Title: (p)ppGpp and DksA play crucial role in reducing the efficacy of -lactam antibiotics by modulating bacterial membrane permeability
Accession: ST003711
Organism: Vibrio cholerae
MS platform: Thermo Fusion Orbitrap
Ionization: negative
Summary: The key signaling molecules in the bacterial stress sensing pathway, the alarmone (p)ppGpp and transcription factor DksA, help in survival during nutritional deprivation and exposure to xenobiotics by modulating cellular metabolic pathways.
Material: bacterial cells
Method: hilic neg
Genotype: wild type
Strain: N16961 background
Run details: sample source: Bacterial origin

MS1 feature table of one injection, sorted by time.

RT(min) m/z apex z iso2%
11.04 404.7471 4.6e3 - -
11.07 270.2158 5.6e3 - -
11.07 215.0328 5.5e3 - -
11.07 114.0559 5.4e3 - -
11.09 115.0399 4.3e4 - -
11.09 120.9276 5.4e3 - -
11.12 129.0555 4.4e4 - -
11.12 180.8399 8.6e3 - -
11.12 120.0565 6.4e3 - -
11.12 648.7908 5.1e3 - -
11.12 119.9468 4.9e3 - -
11.15 148.0515 8.8e3 - -
11.18 311.1688 3.4e4 - -
11.18 378.8856 6.5e3 - -
11.18 434.8647 5.9e3 - -
11.18 132.0202 5.4e3 - -
11.18 140.0464 5.2e3 - -
11.18 530.8500 4.6e3 - -
11.21 169.8746 7.7e3 - -
11.21 406.9495 4.7e3 - -
11.24 564.7066 4.6e3 - -
11.27 279.2332 6.8e3 - -
11.27 372.8311 5.5e3 - -
11.27 402.7556 5.1e3 - -
11.27 157.0512 5.0e3 - -
11.30 161.0454 9.9e3 - -
11.30 161.9445 6.2e3 - -
11.30 490.7738 5.8e3 - -
11.33 348.7863 6.6e3 - -
11.33 150.0672 4.7e3 - -
11.33 112.0232 4.6e3 - -
11.36 115.0399 4.3e4 1 -
11.36 392.7970 5.2e3 - -
11.36 224.7904 4.8e3 - -
11.39 346.9283 5.9e3 - -
11.39 112.0515 4.7e3 - -
11.42 566.7695 6.0e3 - -
11.42 686.7278 5.4e3 - -
11.45 564.7900 9.9e3 - -
11.45 248.8688 5.2e3 - -
11.48 180.8399 9.2e3 - -
11.48 630.8202 4.7e3 - -
11.51 506.8886 7.4e3 - -
11.54 123.0279 5.0e3 - -
11.57 394.8783 9.5e3 - -
11.57 265.1481 6.0e3 - -
11.57 127.0511 5.7e3 - -
11.60 280.9274 4.6e3 - -
11.63 130.0508 6.7e3 - -
11.63 254.8907 5.9e3 - -
11.63 94.0297 5.0e3 - -
11.63 144.0746 4.7e3 - -
11.63 304.7729 4.6e3 - -
11.63 172.0628 4.6e3 - -
11.66 468.8678 6.7e3 - -
11.66 238.8011 5.6e3 - -
11.66 648.7909 5.4e3 - -
11.66 326.1879 5.2e3 - -
11.71 662.7672 6.6e3 - -
11.71 159.9922 5.7e3 - -
11.71 638.7229 5.4e3 - -
11.74 134.0471 4.3e4 - -
11.74 312.9327 6.3e3 - -
11.74 622.7494 5.7e3 - -
11.74 336.9712 5.3e3 - -
11.74 670.8377 5.0e3 - -
11.77 129.0556 4.6e4 - -
11.77 530.7927 5.0e3 - -
11.77 470.7898 5.0e3 - -
11.77 574.8399 4.9e3 - -
11.80 448.8468 7.8e3 - -
11.80 339.2002 5.7e3 - -
11.80 392.7971 5.0e3 - -
11.83 236.9713 5.5e3 - -
11.89 588.8345 8.1e3 - -
11.89 482.7610 5.6e3 - -
11.89 111.0086 4.7e3 - -
11.92 312.9269 5.7e3 - -
11.92 164.0464 5.7e3 - -
11.92 384.7839 5.6e3 - -
11.92 199.0976 4.6e3 - -
11.95 143.0712 4.0e4 - -
11.95 640.7201 6.1e3 - -
11.98 94.0296 5.6e3 - -
11.98 132.0566 5.2e3 - -
11.98 604.7830 5.2e3 - -
11.98 534.8481 4.8e3 - -
12.01 121.0405 7.1e3 - -
12.01 172.1059 5.4e3 - -
12.01 221.0667 5.1e3 - -
12.10 129.0192 6.1e3 - -
12.10 387.2756 5.3e3 - -
12.10 470.7899 4.7e3 - -
12.13 566.7876 9.5e3 - -
12.13 173.0818 5.3e3 - -
12.13 279.2331 5.0e3 - -
12.16 220.7929 4.6e3 - -
12.19 492.8553 4.7e3 - -
12.22 212.8741 5.1e3 - -
12.22 176.9810 5.0e3 - -
